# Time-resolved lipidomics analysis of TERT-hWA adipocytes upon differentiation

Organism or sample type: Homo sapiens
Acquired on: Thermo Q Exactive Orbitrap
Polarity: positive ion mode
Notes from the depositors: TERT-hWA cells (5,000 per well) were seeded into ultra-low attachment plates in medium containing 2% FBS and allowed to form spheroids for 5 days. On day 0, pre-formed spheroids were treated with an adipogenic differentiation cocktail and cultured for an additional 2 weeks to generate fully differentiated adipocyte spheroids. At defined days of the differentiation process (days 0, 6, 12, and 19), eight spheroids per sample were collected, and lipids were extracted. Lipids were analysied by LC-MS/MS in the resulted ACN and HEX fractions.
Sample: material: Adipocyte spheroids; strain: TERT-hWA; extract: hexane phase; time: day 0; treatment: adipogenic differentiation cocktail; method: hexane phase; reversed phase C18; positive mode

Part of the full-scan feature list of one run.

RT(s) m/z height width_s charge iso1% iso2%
1162 480.1588 4.8e4 157 - - -
1162 944.7252 4.2e4 19 - - -
1164 955.7589 8.6e4 16 1 83 -
1164 293.2101 5.1e4 181 - - -
1167 928.7464 8.3e4 19 - - -
1167 285.1693 4.5e4 21 - - -
1167 286.1654 4.1e4 13 - - -
1172 923.7881 1.1e5 19 - - -
1172 563.3708 5.1e4 11 - - -
1172 556.9446 4.9e4 13 - - -
1172 463.1319 4.6e4 21 - - -
1175 283.1157 7.0e4 330 - - -
1175 255.1212 6.0e4 196 - - -
1175 271.2273 4.9e4 64 - - -
1178 700.6286 2.3e5 19 1 41 -
1178 896.7667 8.7e4 32 1 74 -
1178 379.2532 5.0e4 13 - - -
1178 625.8505 4.9e4 21 - - -
1178 289.1416 4.8e4 24 - - -
1178 273.1391 4.4e4 16 - - -
1180 705.5837 2.0e5 19 1 44 -
1180 901.7270 8.3e4 35 1 68 -
1180 367.1734 6.7e4 429 - - -
1180 919.7157 6.5e4 16 - - -
1180 317.1362 6.2e4 440 - - -
1180 448.3510 5.7e4 135 - - -
1180 420.2602 5.2e4 159 - - -
1180 538.8007 5.0e4 93 - - -
1180 672.7785 4.5e4 21 - - -
1180 489.8769 4.2e4 24 - - -
1183 770.8520 2.1e5 1005 - - -
1183 846.7560 1.8e5 35 1 63 -
1183 851.7112 1.4e5 32 1 63 -
1183 900.7980 6.9e4 24 - - -
1186 723.6640 1.2e5 19 - - -
1186 446.8885 8.6e4 1096 - - -
1186 728.6193 7.3e4 32 - - -
1186 310.2011 4.9e4 40 - - -
1188 877.7268 2.1e5 32 1 61 -
1188 953.7585 1.3e5 21 1 92 -
